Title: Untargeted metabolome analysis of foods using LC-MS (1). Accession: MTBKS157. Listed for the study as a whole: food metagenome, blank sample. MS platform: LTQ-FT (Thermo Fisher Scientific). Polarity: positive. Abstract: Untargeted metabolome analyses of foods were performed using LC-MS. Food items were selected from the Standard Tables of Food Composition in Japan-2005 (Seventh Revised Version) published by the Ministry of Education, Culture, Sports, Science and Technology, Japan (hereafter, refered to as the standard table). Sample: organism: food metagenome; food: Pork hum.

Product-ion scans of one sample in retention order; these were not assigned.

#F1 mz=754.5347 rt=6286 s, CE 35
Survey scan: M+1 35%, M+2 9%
mz = [605.5447,687.6615,705.5114,737.3558]
I = [2.1,3.3,5.1,100.0]

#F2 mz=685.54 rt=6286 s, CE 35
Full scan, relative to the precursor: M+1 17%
mz = [333.2263,336.3939,349.1837,373.4074,389.3021,391.4226,491.5045,492.4305,531.4188,532.5484,573.5798,599.6450,613.5612,614.7971,631.4023,632.4846,649.6085,666.8737]
I = [100.0,9.1,9.8,9.3,51.4,15.2,20.5,8.3,16.5,9.9,22.9,6.2,15.1,6.3,25.4,19.2,6.8,14.3]

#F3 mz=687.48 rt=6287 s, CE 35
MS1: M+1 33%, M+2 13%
mz = [319.3234,333.2257,334.1922,335.3114,351.2425,375.2041,391.4337,407.4038,547.4872,557.6030,558.8951,559.5441,561.4494,573.4058,577.6013,587.4670,619.6086,669.5348]
I = [22.0,22.0,14.1,100.0,29.5,32.4,84.0,23.6,85.8,20.4,15.1,33.8,39.9,19.0,17.9,54.3,16.6,30.0]

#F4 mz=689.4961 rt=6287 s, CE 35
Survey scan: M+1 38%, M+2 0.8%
mz = [335.3825,353.2689,354.3374,391.3039,409.3668,410.3378,508.5055,531.5101,532.4614,549.5213,575.6118,589.4222,590.4744,604.5158,605.4843,622.0949,623.0062,671.7372]
I = [5.2,100.0,12.4,6.5,74.7,19.1,5.3,25.6,8.1,4.9,4.5,15.7,4.3,4.9,11.1,7.1,5.0,7.7]

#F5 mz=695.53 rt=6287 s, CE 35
mz = [275.2200,279.2814,283.2788,284.2676,335.3399,349.2652,351.3398,353.2599,367.3090,545.3439,609.5488,627.4999,628.4977,645.4860,646.5472,649.3570,663.3776,664.4077]
I = [36.7,18.9,37.5,14.3,14.5,14.7,16.7,46.4,33.8,16.7,19.4,97.9,34.6,100.0,42.4,23.6,46.4,41.0]

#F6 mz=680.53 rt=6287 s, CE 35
mz = [283.3021,293.1357,353.3134,367.3083,368.2508,423.3293,424.3930,537.5500,595.5242,609.5889,612.9304,613.6467,627.6639,631.5272,645.5137,649.2861,662.6072,663.5626]
I = [100.0,6.0,15.8,51.3,6.7,36.9,10.8,14.5,7.9,7.4,7.2,27.0,25.6,8.2,36.6,80.6,7.8,8.4]

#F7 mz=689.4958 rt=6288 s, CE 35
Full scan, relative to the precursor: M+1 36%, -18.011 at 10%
mz = [335.2244,353.2845,354.3405,391.3528,393.4773,409.3071,410.3708,531.4664,532.5368,588.6210,589.5780,590.5097,604.7276,605.6446,622.3581,623.5062,641.6719,672.7530]
I = [5.6,100.0,16.4,6.7,4.5,65.5,15.2,20.1,8.3,3.7,20.2,6.5,4.0,5.5,7.2,6.2,4.9,5.5]

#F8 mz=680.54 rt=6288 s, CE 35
mz = [349.2942,353.1706,367.3547,368.3330,423.3412,424.2719,447.4738,482.7569,507.4095,538.5565,613.0318,613.7073,627.5403,631.3082,645.7817,649.3188,662.7169,663.4850]
I = [18.4,7.0,54.1,8.8,21.5,19.3,12.5,6.4,10.2,12.8,13.2,71.9,29.8,11.4,27.3,100.0,17.9,16.6]

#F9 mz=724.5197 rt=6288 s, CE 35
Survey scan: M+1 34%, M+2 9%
mz = [327.2198,543.0355,643.5558,649.2740,657.4483,674.6838,679.2969,687.4830,688.6555,693.3464,705.6851,706.7274]
I = [2.5,2.1,2.0,3.8,2.1,2.3,3.9,5.8,3.1,100.0,5.2,4.1]

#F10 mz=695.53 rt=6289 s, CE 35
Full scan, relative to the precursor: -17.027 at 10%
mz = [275.2841,293.2271,335.2541,349.2693,351.2569,353.3629,367.2699,507.4152,545.3439,609.5529,627.4742,628.6052,645.5222,646.5927,649.3685,663.3771,664.3921,677.7422]
I = [26.9,12.4,9.1,8.8,12.7,34.2,17.8,9.2,9.5,9.5,61.4,25.7,100.0,37.6,13.0,54.1,27.2,10.7]

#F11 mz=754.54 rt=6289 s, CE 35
mz = [335.3729,393.1458,499.3673,547.5487,561.1461,587.1361,603.6169,621.5533,629.4630,631.0734,659.5869,669.3801,674.4122,687.2106,687.8561,723.5009,736.8766,737.5372]
I = [19.9,7.6,10.8,6.4,6.2,10.9,7.7,6.2,13.9,7.0,7.4,5.9,6.7,19.4,7.4,7.6,53.7,100.0]

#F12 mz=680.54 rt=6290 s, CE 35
mz = [293.3522,353.3303,367.3375,368.3630,423.3732,424.2864,516.6669,537.6322,595.5038,609.5120,612.9525,613.6899,627.4495,631.3359,645.5073,649.3106,662.8100,663.6921]
I = [9.6,20.9,60.2,8.7,45.0,13.1,6.6,24.8,17.3,7.0,9.6,64.1,39.9,12.8,33.8,100.0,9.6,7.0]

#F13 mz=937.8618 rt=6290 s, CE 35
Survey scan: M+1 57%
mz = [305.3726,389.7959,415.3105,417.1873,431.1569,439.4325,555.6788,565.8514,569.5066,669.7863,679.7443,685.5808,700.5873,864.8615,877.5889,879.9606,893.7375,921.9847]
I = [3.4,3.7,13.7,100.0,59.0,6.4,3.4,3.4,8.1,2.5,6.2,14.3,2.7,3.6,4.3,4.6,9.0,3.6]

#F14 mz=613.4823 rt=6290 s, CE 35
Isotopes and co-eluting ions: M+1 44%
mz = [369.3239,381.4102,437.4771,451.5392,501.2461,503.5505,507.3817,515.4464,520.9498,521.5891,529.4852,539.4501,543.6760,557.6154,559.4720,577.4677,594.8893,595.6036]
I = [3.3,4.9,3.6,6.9,4.6,21.3,4.8,5.2,3.4,48.1,4.8,21.1,5.8,4.5,5.0,14.3,4.1,100.0]

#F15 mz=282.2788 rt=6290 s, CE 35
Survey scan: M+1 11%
mz = [94.9339,109.0298,110.9873,135.1108,139.0767,149.1414,151.1000,156.1414,163.1055,165.0913,167.0347,177.1058,191.1517,212.1443,226.2841,247.2002,265.3000]
I = [2.3,2.1,3.0,2.8,2.2,4.1,2.1,2.4,3.4,2.2,3.2,3.8,2.6,4.3,4.2,71.4,100.0]

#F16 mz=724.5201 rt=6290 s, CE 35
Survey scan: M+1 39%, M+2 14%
mz = [392.9754,481.5219,543.1558,591.5461,629.2756,642.8042,675.3843,679.8040,693.3392,700.0126,705.5833]
I = [3.3,3.0,8.7,3.4,2.9,2.3,2.8,2.2,100.0,2.3,2.5]

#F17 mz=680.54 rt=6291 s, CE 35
mz = [349.3770,353.3000,367.3757,368.3055,423.3503,424.3647,535.5154,537.6213,595.2830,612.8329,613.6276,627.6320,630.6695,631.4750,645.4636,649.3927,662.4553,663.5539]
I = [6.4,12.2,55.3,11.7,39.3,20.7,11.7,7.7,15.3,16.8,41.9,17.4,6.5,9.9,27.4,100.0,7.0,5.1]

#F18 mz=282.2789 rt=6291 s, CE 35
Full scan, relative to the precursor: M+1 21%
mz = [113.9759,123.1139,135.1100,149.1452,151.1305,163.0958,165.1443,177.2114,191.2233,198.1709,212.2624,226.2358,247.2305,265.2142]
I = [2.1,2.1,3.7,4.2,2.1,2.9,2.4,3.6,3.5,2.7,3.0,2.9,74.9,100.0]

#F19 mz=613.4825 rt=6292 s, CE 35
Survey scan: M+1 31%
mz = [339.2452,409.3887,423.4445,425.4059,471.4897,479.5765,489.5162,501.5182,503.5634,511.4323,521.5801,529.4844,539.6392,543.4943,557.3480,559.5573,577.5775,595.5270]
I = [3.3,3.4,4.5,3.7,3.3,4.5,4.6,3.3,14.2,4.1,60.3,5.5,20.1,3.7,4.9,3.9,8.9,100.0]

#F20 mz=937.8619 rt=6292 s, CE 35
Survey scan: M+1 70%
mz = [284.2894,327.9571,417.1592,431.2476,472.2946,489.3542,598.1427,599.2080,669.4497,681.2897,685.5754,837.8326,863.8963,865.1948,887.6092,906.7304,919.7784,920.5497]
I = [17.1,11.6,100.0,56.5,19.5,5.5,7.3,15.4,19.6,9.9,19.7,5.9,6.2,5.3,6.3,7.9,10.9,15.6]

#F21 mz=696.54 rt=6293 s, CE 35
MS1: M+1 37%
mz = [277.2436,335.3298,351.4255,353.3664,489.4073,505.3988,507.3956,529.5082,547.3906,610.9643,611.6187,614.6398,628.6722,629.6212,646.5135,647.4704,664.3270,665.3441]
I = [7.2,5.4,16.7,26.3,10.9,10.0,56.7,36.2,85.5,6.8,30.7,4.8,13.5,100.0,15.5,28.8,14.6,8.6]

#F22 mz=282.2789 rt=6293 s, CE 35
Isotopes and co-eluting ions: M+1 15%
mz = [110.8911,135.0727,149.1435,151.0527,163.0991,167.0521,177.1682,181.1934,191.1826,212.2377,226.0809,247.2521,265.1597]
I = [2.5,3.8,3.3,2.9,2.8,2.5,3.3,2.0,4.4,2.8,3.2,77.0,100.0]

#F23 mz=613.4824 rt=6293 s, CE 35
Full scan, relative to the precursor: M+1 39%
mz = [277.3359,335.3452,391.4426,409.5036,423.4656,433.4240,501.5092,503.5318,511.3332,515.4932,521.4879,529.4449,539.5177,543.5145,557.4156,559.6305,577.5363,595.5226]
I = [3.8,2.9,2.9,3.4,5.3,3.7,5.1,17.4,3.1,5.1,46.8,2.8,15.4,4.9,4.0,4.6,8.7,100.0]

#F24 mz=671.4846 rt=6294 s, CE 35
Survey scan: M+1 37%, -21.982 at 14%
mz = [295.6794,301.3579,319.3835,320.2243,339.3509,351.2983,375.3031,376.4426,496.4337,547.4417,571.2065,571.8172,603.5250,604.3224,622.7155,653.1736,653.7913,654.6814]
I = [6.9,9.8,76.4,9.2,9.1,7.3,96.4,13.3,9.6,14.4,13.2,18.0,9.1,11.8,11.6,100.0,99.5,8.5]

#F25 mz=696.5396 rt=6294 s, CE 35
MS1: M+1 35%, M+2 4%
mz = [279.2019,351.3262,353.3140,489.4014,505.3979,506.9261,507.5331,515.4733,529.4955,531.4880,547.4565,611.6355,629.0602,629.6799,646.6396,647.3918,664.6303,678.7128]
I = [7.4,15.2,22.7,13.5,10.9,5.9,53.6,5.3,34.4,5.6,100.0,22.9,29.7,64.7,6.9,27.5,10.6,7.8]

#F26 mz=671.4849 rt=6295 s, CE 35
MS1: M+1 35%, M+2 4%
mz = [301.3593,317.2170,319.3547,375.3234,389.3215,415.3127,487.9239,495.3137,510.6974,547.5140,559.2589,560.5623,571.3456,584.4759,605.7964,621.6302,653.6143,654.7419]
I = [9.0,3.9,42.5,72.9,5.4,29.3,9.5,3.5,5.2,3.7,5.5,3.2,16.6,3.2,3.7,6.7,100.0,13.6]

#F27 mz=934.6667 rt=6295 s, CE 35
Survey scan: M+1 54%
mz = [281.3491,283.2683,327.1094,371.2544,415.0276,485.5771,547.4592,591.1734,635.1970,679.5187,773.3798,786.0523,873.3137,915.6787,916.6808,917.4404]
I = [2.2,84.5,6.9,5.5,13.7,5.5,2.3,2.4,17.5,9.1,6.9,4.7,5.3,2.1,11.3,100.0]

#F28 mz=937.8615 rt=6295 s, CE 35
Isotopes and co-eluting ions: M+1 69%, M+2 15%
mz = [415.3734,417.1484,417.8647,419.4827,431.2317,446.9965,504.1509,549.7610,625.8423,639.4453,669.5028,685.3051,710.3602,806.2835,848.5232,851.8286,919.9429,921.8099]
I = [24.6,100.0,14.7,12.8,62.7,8.3,19.1,6.9,10.8,13.9,9.2,21.1,5.8,10.0,7.3,5.9,29.6,9.9]

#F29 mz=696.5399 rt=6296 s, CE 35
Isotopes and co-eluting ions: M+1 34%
mz = [351.3232,353.3278,473.3882,489.4043,505.4358,507.4153,515.3776,529.4612,531.5009,547.4814,601.4943,611.7123,628.8077,629.6520,646.4131,647.4726,664.3170,665.5440]
I = [13.2,24.2,6.0,13.0,8.2,49.9,6.9,39.2,8.1,100.0,9.6,27.4,14.1,81.2,12.9,28.4,6.5,10.3]

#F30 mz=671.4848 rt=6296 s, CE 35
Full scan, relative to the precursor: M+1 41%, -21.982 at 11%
mz = [301.2079,319.2140,320.1992,375.3604,415.2552,547.3666,548.5784,571.6202,603.4481,604.9001,621.5521,622.3491,636.1959,639.4177,643.4046,652.8220,653.6146,654.7927]
I = [4.0,41.4,6.1,100.0,7.7,17.5,9.1,30.2,6.3,8.7,5.6,6.9,4.5,5.2,4.9,14.2,94.6,15.0]

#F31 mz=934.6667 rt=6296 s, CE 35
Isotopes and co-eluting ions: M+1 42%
mz = [283.2897,327.1189,415.0859,441.2772,503.0104,635.4307,679.5356,722.9709,873.6208,915.5221,916.5809,917.4583]
I = [79.8,6.0,13.1,2.1,2.8,8.4,12.1,3.9,4.2,2.4,3.4,100.0]

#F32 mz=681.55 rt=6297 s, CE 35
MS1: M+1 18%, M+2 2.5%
mz = [283.2526,367.2119,368.6520,423.4464,425.4027,535.5687,543.1187,595.8602,596.6846,613.6367,614.5626,621.2090,628.6859,632.5771,646.6269,649.4516,650.3865,663.5073]
I = [46.1,21.6,22.0,20.2,21.6,5.9,7.5,12.1,9.6,34.8,100.0,9.6,9.7,7.7,17.2,38.2,45.0,12.2]

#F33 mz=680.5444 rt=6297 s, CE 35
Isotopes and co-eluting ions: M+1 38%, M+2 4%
mz = [283.3546,284.1804,349.3785,353.3325,367.3518,368.3133,369.3765,423.2119,424.2513,425.3248,596.5197,614.6243,628.7550,646.7204,649.2733,650.3543,652.5148,663.5051]
I = [36.0,17.7,5.9,5.6,9.9,5.7,18.5,9.3,14.1,30.2,39.4,100.0,12.1,9.7,24.3,33.6,7.2,9.3]

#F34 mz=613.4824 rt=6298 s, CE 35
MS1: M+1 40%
mz = [395.4684,423.4301,451.5003,503.5917,504.4637,515.6045,521.5120,522.5924,529.5454,539.5105,540.5855,543.4883,557.5040,559.6239,577.5408,578.6069,595.5708,596.5303]
I = [5.2,6.1,6.8,18.6,6.1,5.0,52.9,27.5,4.4,21.7,11.4,5.8,6.6,4.3,12.6,5.1,100.0,45.7]

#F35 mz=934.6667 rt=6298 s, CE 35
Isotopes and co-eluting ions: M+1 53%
mz = [327.1722,397.1725,415.2706,458.8286,503.4926,529.4881,547.2729,591.2643,635.1855,679.7355,723.4551,829.4267,873.2957,917.3978]
I = [6.3,3.2,12.7,4.2,2.7,3.9,4.4,2.8,12.3,4.3,2.7,3.2,3.9,100.0]

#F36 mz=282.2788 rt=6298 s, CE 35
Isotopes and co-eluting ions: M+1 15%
mz = [109.0677,135.0502,136.0766,149.0361,163.1305,164.1371,177.0767,178.1354,184.1857,191.1196,192.2077,212.0971,226.2294,227.2324,247.2619,248.2611,265.2214,266.2319]
I = [2.5,2.7,2.7,3.8,4.0,3.1,6.1,3.4,3.1,5.1,3.5,4.7,3.7,3.8,41.7,67.9,66.9,100.0]

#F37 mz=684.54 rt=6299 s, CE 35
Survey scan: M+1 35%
mz = [317.2863,333.2250,335.3384,373.1973,389.3443,391.2499,491.3308,509.4193,531.5500,548.3113,573.4767,613.5599,630.7237,631.6021,648.5160,649.4029,665.6717,666.6545]
I = [28.9,29.8,35.5,19.3,37.9,27.5,83.9,27.0,100.0,31.4,47.9,33.4,45.8,94.9,76.1,33.6,27.1,36.3]

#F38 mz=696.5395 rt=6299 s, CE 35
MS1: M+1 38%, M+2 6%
mz = [337.3984,351.3666,369.4399,435.4240,491.4650,507.3578,508.5891,509.5035,513.4167,531.4484,547.4361,548.4774,549.4847,613.4669,630.4969,631.5154,648.3400,649.4742]
I = [11.8,6.8,4.8,3.1,56.4,3.6,7.3,3.9,5.7,100.0,3.5,18.5,5.6,48.8,15.6,43.3,3.5,7.1]

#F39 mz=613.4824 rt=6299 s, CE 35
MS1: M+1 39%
mz = [395.4617,423.3757,425.4844,497.5112,501.4296,503.5001,504.5589,515.5089,521.4940,522.5723,529.3746,539.4907,540.5083,557.6398,577.5368,578.5186,595.5494,596.5519]
I = [6.0,9.4,4.5,4.5,4.5,13.3,6.6,5.9,67.2,24.4,5.5,26.2,9.7,5.3,14.4,6.4,100.0,46.1]

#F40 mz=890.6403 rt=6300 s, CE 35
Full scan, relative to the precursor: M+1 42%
mz = [327.1507,397.3173,415.2729,459.0188,503.2589,591.1520,635.3406,829.0630,873.3392]
I = [4.6,2.4,12.4,4.0,4.0,5.7,8.4,2.6,100.0]

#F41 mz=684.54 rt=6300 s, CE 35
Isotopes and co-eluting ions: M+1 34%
mz = [333.1935,335.3388,389.2394,391.3806,491.4780,508.4106,530.9078,531.5223,548.4821,573.4642,585.5602,615.5372,630.5676,631.5496,648.4292,649.3127,665.5766,666.5837]
I = [35.5,28.8,20.4,23.7,78.1,25.0,44.3,100.0,53.4,36.9,23.8,31.9,58.6,91.2,68.2,43.8,21.6,21.4]

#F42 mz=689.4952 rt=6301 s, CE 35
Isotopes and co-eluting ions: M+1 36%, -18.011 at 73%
mz = [335.3260,336.3881,353.3589,391.4377,392.3489,393.3199,409.3947,410.4081,531.5139,548.6964,562.5353,574.5836,588.5666,589.5866,603.5374,604.4662,621.7032,671.5828]
I = [13.2,5.7,100.0,12.2,7.3,3.4,56.0,4.6,11.9,6.7,4.7,7.7,10.7,11.5,7.2,5.2,16.3,5.5]

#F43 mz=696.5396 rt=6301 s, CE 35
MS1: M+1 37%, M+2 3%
mz = [337.2209,351.3052,353.2555,369.2942,491.3168,508.5129,509.4304,513.4950,530.5678,531.5444,547.4463,548.4827,549.4509,612.6033,613.5067,630.5042,631.5777,648.5474]
I = [18.2,8.8,8.1,8.6,73.9,9.4,6.9,7.3,18.0,100.0,9.2,23.8,15.1,8.8,44.3,19.9,56.2,8.9]

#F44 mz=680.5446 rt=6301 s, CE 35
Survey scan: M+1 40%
mz = [283.1906,331.3822,367.2784,368.3143,369.3647,377.4568,423.3311,424.2498,425.3883,493.5128,581.5822,613.3200,646.0831,649.3439,650.4316,663.1967,664.0095,664.7589]
I = [58.1,11.8,39.1,88.1,100.0,16.6,77.1,33.4,61.2,11.3,23.0,19.2,22.6,47.9,77.8,28.3,10.9,9.6]

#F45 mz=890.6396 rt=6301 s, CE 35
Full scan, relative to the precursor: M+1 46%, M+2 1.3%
mz = [309.1812,327.2141,415.1961,441.4269,529.1780,591.2121,625.5267,635.4249,785.3590,829.2614,873.4082]
I = [2.5,10.1,9.0,2.1,2.4,2.3,2.1,5.2,3.7,4.1,100.0]

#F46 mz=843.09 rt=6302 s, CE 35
mz = [664.6690,683.2051,825.1260,825.9031]
I = [23.9,29.1,49.2,100.0]

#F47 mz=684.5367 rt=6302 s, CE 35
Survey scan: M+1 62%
mz = [347.2971,351.3688,464.2288,488.3264,509.5784,519.3798,531.5246,559.3544,592.0464,613.7806,615.4614,617.7316,629.5449,631.6496]
I = [12.9,7.4,38.6,8.2,25.5,6.8,65.5,21.1,18.1,16.8,16.0,11.5,26.3,100.0]

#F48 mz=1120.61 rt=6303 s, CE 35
mz = [788.5615]
I = [100.0]

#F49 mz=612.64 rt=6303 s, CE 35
mz = [282.9921,312.9763,355.1652,356.2820,357.0679,385.9986,451.1262,515.6555,547.5745,557.4993,558.5901,570.9858,572.1992,577.3413,591.6163,592.6649,595.0314,595.7936]
I = [92.2,25.7,100.0,24.0,24.3,36.5,39.6,55.1,54.6,100.0,38.7,27.5,45.3,33.5,78.0,25.3,51.5,28.0]

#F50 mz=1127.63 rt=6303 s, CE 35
mz = [965.9292,1016.5658,1116.5148]
I = [69.0,100.0,14.0]

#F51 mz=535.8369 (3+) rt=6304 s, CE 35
mz = [155.0076,313.4709,354.7397,364.1992,373.2508,424.0576,434.2311,445.2442,455.2964,456.3928,467.0937,474.9476,494.5947,503.1125,605.7129,638.8858,725.2111,819.7234]
I = [14.1,8.5,8.8,16.0,9.9,13.5,8.0,13.6,30.9,16.8,17.8,15.3,100.0,16.1,8.3,22.0,19.3,15.7]

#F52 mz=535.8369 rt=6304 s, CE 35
mz = [350.0670,424.0042,453.6824,455.0828,476.3618,491.9418,494.0938,494.8412,497.7384,500.1636,503.5460,505.9558,507.7747,515.5609,516.3923,517.2678,518.1863,524.9584]
I = [14.8,14.7,11.7,34.5,12.5,13.6,44.3,100.0,12.6,23.7,17.7,17.5,20.5,30.6,14.9,12.9,25.0,13.5]

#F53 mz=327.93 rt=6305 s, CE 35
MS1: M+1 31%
mz = [173.0801,227.0211,246.0236,266.0741,270.1058,283.9497,286.8741,291.2204,292.1605,299.9652,306.7527,307.3711,309.2148,309.8620,310.8504,312.8123,315.8245,321.8820]
I = [6.3,15.6,6.1,13.9,21.0,8.5,100.0,7.2,9.5,17.4,21.8,11.5,56.8,50.6,9.2,18.0,9.1,14.7]

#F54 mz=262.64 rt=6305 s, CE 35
mz = [103.9036,120.0674,145.9325,174.8361,192.9785,194.0449,202.0587,217.0668,218.9829,220.8945,230.8274,236.1243,237.1901,244.1165,244.7767,250.7145,254.2138]
I = [47.7,4.7,2.7,10.9,3.0,11.1,2.3,3.2,6.4,18.5,4.7,3.9,100.0,2.7,5.8,8.6,69.3]

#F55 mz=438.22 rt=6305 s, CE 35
mz = [284.3561,342.1719,387.1402,394.9568,397.1207,402.1195,408.4591,415.4962,418.0006,420.2790,421.2360,425.4518,428.9860,429.8830]
I = [17.0,2.5,3.4,6.8,22.2,10.2,3.1,3.2,2.1,100.0,3.4,2.1,2.5,2.1]

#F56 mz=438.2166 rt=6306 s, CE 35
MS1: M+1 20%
mz = [258.2028,284.3411,342.0952,362.0415,366.2597,367.0219,391.4275,394.9859,396.2484,396.9769,397.8094,402.0431,410.9713,419.7021,420.3040,420.9789,423.3676]
I = [2.4,28.5,3.2,2.2,3.0,2.0,2.1,3.7,3.5,8.7,8.3,4.5,4.5,4.3,100.0,2.4,4.6]

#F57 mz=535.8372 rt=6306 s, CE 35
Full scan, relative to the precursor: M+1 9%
mz = [212.0814,385.1365,419.0128,424.0425,440.0615,479.3255,486.2176,488.9901,489.8081,494.0326,495.0316,499.0984,502.0230,505.2088,515.2548,517.1243,521.9993,527.4566]
I = [14.1,11.9,29.5,28.1,11.5,13.3,100.0,28.7,17.2,22.2,76.8,10.7,15.4,30.0,56.7,16.3,15.2,59.0]

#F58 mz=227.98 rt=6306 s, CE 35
mz = [186.8571,207.4124]
I = [100.0,3.7]

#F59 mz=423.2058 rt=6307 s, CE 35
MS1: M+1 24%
mz = [161.8098,289.2575,319.3676,333.9932,342.9407,346.2638,363.1848,378.9019,381.8383,382.7161,391.4453,395.3587,399.7544,404.6974,408.1753,409.2461,409.8691,415.1856]
I = [13.8,10.5,14.9,12.7,13.4,16.2,22.5,13.3,100.0,21.5,34.2,62.5,53.1,66.4,64.1,43.6,30.9,27.1]

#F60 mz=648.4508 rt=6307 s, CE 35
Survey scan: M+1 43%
mz = [548.7354,554.4894,558.0057,559.8277,567.0848,585.9774,591.1422,602.8156,606.7682,620.7770,623.4288,627.4659,629.5739,630.5208,634.6481,639.2342]
I = [98.1,10.3,36.6,39.9,87.1,10.5,37.4,59.6,86.3,29.5,42.2,100.0,13.3,77.8,72.3,75.7]
